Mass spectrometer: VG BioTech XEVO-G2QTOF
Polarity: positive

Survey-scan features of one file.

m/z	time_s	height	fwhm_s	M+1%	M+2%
165.055	208	4.9e3	3	17	-
174.095	208	1.6e3	3	-	-
225.076	208	8.6e3	3	-	-
147.044	208	6.6e3	3	11	-
341.138	208	1.2e3	3	-	-
614.134	208	1.1e3	2	37	-
443.095	208	1.6e3	3	18	-
422.163	208	1.1e3	3	-	-
137.060	208	1.4e3	3	-	-
155.071	208	1.3e3	2	15	-
226.079	208	1.2e3	3	-	-
458.052	208	1.1e3	2	-	-
611.162	209	1.1e4	3	28	8
427.120	209	1.0e3	2	-	-
449.108	209	8.0e3	3	27	6
614.144	209	1.1e3	1	-	-
303.050	209	9.7e2	2	-	-
210.009	209	1.3e3	1	-	-
355.118	211	9.7e2	2	-	-
160.076	211	5.7e3	2	-	-
237.070	212	7.1e3	3	16	-
399.122	212	2.1e3	3	29	-
207.138	213	6.1e3	3	14	-
303.050	214	1.5e3	3	-	-
233.085	214	1.6e3	2	-	-
1343.347	214	2.1e4	4	67	28
492.154	215	1.0e3	1	-	-
303.045	215	1.1e3	1	-	-
145.052	217	2.2e3	2	-	-
160.076	217	9.4e3	3	-	-
207.063	217	1.2e3	1	-	-
161.079	217	1.4e3	3	-	-
235.181	218	4.3e4	4	18	-
207.065	219	4.0e3	3	-	-
354.119	219	1.2e3	3	-	-
325.057	220	1.6e3	3	-	-
193.050	220	1.5e3	3	-	-
209.046	220	9.7e2	2	-	-
163.040	220	9.5e2	3	-	-
172.097	222	5.0e3	3	14	-
435.117	222	1.7e3	2	-	-
595.166	222	3.4e4	3	35	8
433.113	222	3.1e4	3	26	-
287.055	222	3.6e3	3	-	-
443.298	225	1.0e3	3	-	-
449.108	225	1.0e4	3	24	-
626.180	225	3.6e3	3	31	6
625.177	226	1.2e4	3	-	-
463.123	226	8.2e3	3	28	-
127.039	226	1.2e3	2	6	-
595.159	228	1.1e3	1	-	-
287.055	228	4.2e3	3	17	-
186.956	229	1.0e3	4	-	-
128.108	230	1.6e3	2	10	-
219.103	230	2.4e3	3	-	-
189.095	231	2.4e3	2	14	8
433.114	239	9.0e4	3	25	-
207.139	239	2.2e3	3	15	-
579.173	239	3.8e4	3	32	8
165.128	240	1.3e3	3	18	-
435.120	240	5.0e3	3	-	-
287.056	240	5.1e3	3	-	-
975.243	240	5.5e3	6	-	-
976.246	241	2.5e3	6	-	-
503.192	241	1.8e3	1	-	-
323.129	242	1.6e3	2	-	-
341.136	242	1.2e3	1	18	-
130.065	242	1.1e3	3	-	-
311.128	242	2.1e3	2	-	-
503.202	242	9.7e2	1	-	-
237.070	242	2.0e3	2	-	-
160.076	242	1.5e3	3	16	-
503.187	242	1.5e3	1	-	-
610.186	243	9.6e2	1	-	-
163.133	243	1.0e3	2	-	-
463.124	243	6.2e3	3	26	-
609.181	243	3.1e3	3	-	-
219.102	244	9.4e3	3	16	-
460.124	244	3.1e3	3	-	-
397.166	246	1.1e3	5	-	-
158.962	246	1.6e3	11	-	-
306.098	247	2.3e3	3	17	-
130.065	247	5.4e3	3	13	-
498.260	247	1.4e3	1	-	-
305.089	248	9.6e2	3	-	-
498.259	248	1.4e3	2	47	-
292.082	248	1.2e3	3	-	-
177.055	249	1.0e3	6	-	-
325.109	249	1.9e3	2	-	-
355.118	249	4.1e3	5	-	-
155.071	250	1.1e3	3	-	-
356.123	250	1.1e3	4	-	-
182.191	252	1.6e3	3	-	-
189.114	252	1.1e3	3	-	-
188.111	252	7.2e3	3	-	-
325.107	252	2.0e3	5	26	-
209.073	253	1.3e3	1	-	-
735.084	254	9.7e2	1	-	-
681.165	254	1.4e3	2	-	-
325.051	254	1.1e3	1	-	-
208.069	254	2.1e4	4	14	2
225.076	254	3.5e3	4	13	-
1075.186	254	1.0e3	1	-	-
175.039	254	1.7e4	4	16	-
323.077	254	5.4e3	3	18	-
341.086	254	3.2e3	3	-	-
119.049	254	1.3e3	3	13	-
735.089	254	1.1e3	2	-	-
207.066	255	1.5e5	4	-	-
325.056	255	1.7e3	3	20	-
340.079	255	7.1e3	4	-	-
1075.163	255	1.4e3	1	-	-
649.131	255	1.2e3	5	-	-
163.040	255	1.2e3	2	15	-
517.134	255	2.2e3	4	-	-
647.125	255	1.2e4	7	35	9
1181.297	255	5.6e3	4	-	-
147.044	255	5.1e3	4	10	-
383.112	255	2.7e3	4	-	-
441.132	255	1.1e3	2	32	-
464.211	255	1.1e3	3	-	-
179.070	256	1.7e3	3	-	-
679.148	256	9.9e2	2	44	-
239.092	256	5.9e3	3	-	-
561.158	256	1.0e3	2	-	-
1182.301	256	3.3e3	4	-	-
441.137	256	1.3e3	3	-	-
457.110	256	2.1e3	2	-	-
513.103	256	2.3e3	7	-	-
1183.310	256	1.3e3	2	-	-
379.097	257	1.3e3	2	-	-
379.093	257	1.2e3	2	-	-
517.142	257	1.1e3	1	-	-
339.071	258	1.1e3	5	-	-
735.085	258	1.3e3	3	29	30
379.042	259	2.2e3	3	23	-
358.113	259	1.9e3	3	29	-
325.054	259	1.6e3	3	-	-
513.092	259	9.9e2	3	-	-
163.039	259	1.2e3	5	-	-
331.117	259	1.2e3	3	-	-
435.030	259	1.2e3	1	-	-
325.058	260	1.4e3	1	-	-
165.103	262	2.0e3	2	-	-
114.038	263	5.9e3	3	8	8
178.036	263	5.9e3	3	11	11
648.134	264	1.0e3	2	-	-
207.139	267	1.7e3	3	-	-
191.143	267	1.3e3	2	-	-
182.081	267	1.9e3	3	11	-
237.113	268	1.2e3	3	-	-
221.121	268	1.3e3	2	-	-
203.111	268	7.9e3	3	-	-
158.960	270	1.4e3	1	-	-
137.060	274	1.4e3	3	-	-
155.071	274	1.4e3	2	-	-
123.044	274	1.5e3	3	10	-
367.043	274	1.1e3	2	-	-
647.123	274	1.0e3	3	-	-
241.072	274	2.6e3	3	-	-
237.115	276	1.2e3	2	15	-
191.143	276	1.1e3	2	-	-
149.045	278	1.1e3	2	-	-
576.181	280	3.5e3	2	24	5
466.104	280	1.1e3	2	-	-
575.177	280	1.0e4	4	-	-
465.097	280	5.2e3	4	22	-
207.066	280	4.5e3	4	-	-
192.066	281	3.0e3	3	-	-
225.077	286	1.2e3	3	-	-
182.082	286	1.3e3	3	-	-
158.962	289	1.9e3	24	-	-
578.406	291	3.9e3	3	43	-
416.352	291	1.3e3	3	33	-
794.349	295	1.0e3	1	-	-
369.118	295	3.1e3	3	-	-
207.066	295	2.9e3	3	-	-
793.327	295	3.4e3	3	-	-
203.129	295	2.5e3	3	-	-
351.108	295	1.2e3	3	-	-
204.125	295	1.0e3	2	-	-
794.331	295	1.4e3	2	-	-
138.128	295	1.0e3	3	14	-
202.127	296	1.5e4	3	-	-
794.339	296	1.4e3	1	-	-
209.154	296	1.0e3	2	-	-
186.957	298	1.0e3	8	-	-
191.144	301	1.7e3	3	-	-
158.962	302	1.8e3	66	-	-
736.294	304	1.6e3	2	-	-
544.267	304	1.2e3	1	27	-
736.311	304	3.3e3	2	43	-
193.051	304	9.6e2	4	-	-
192.052	304	1.9e3	3	-	-
128.053	304	1.1e3	2	-	-
736.308	305	2.0e3	1	-	-
575.289	306	1.3e3	2	-	-
601.266	306	1.3e3	2	-	-
619.278	306	6.0e3	3	43	-
575.283	306	1.4e3	1	-	-
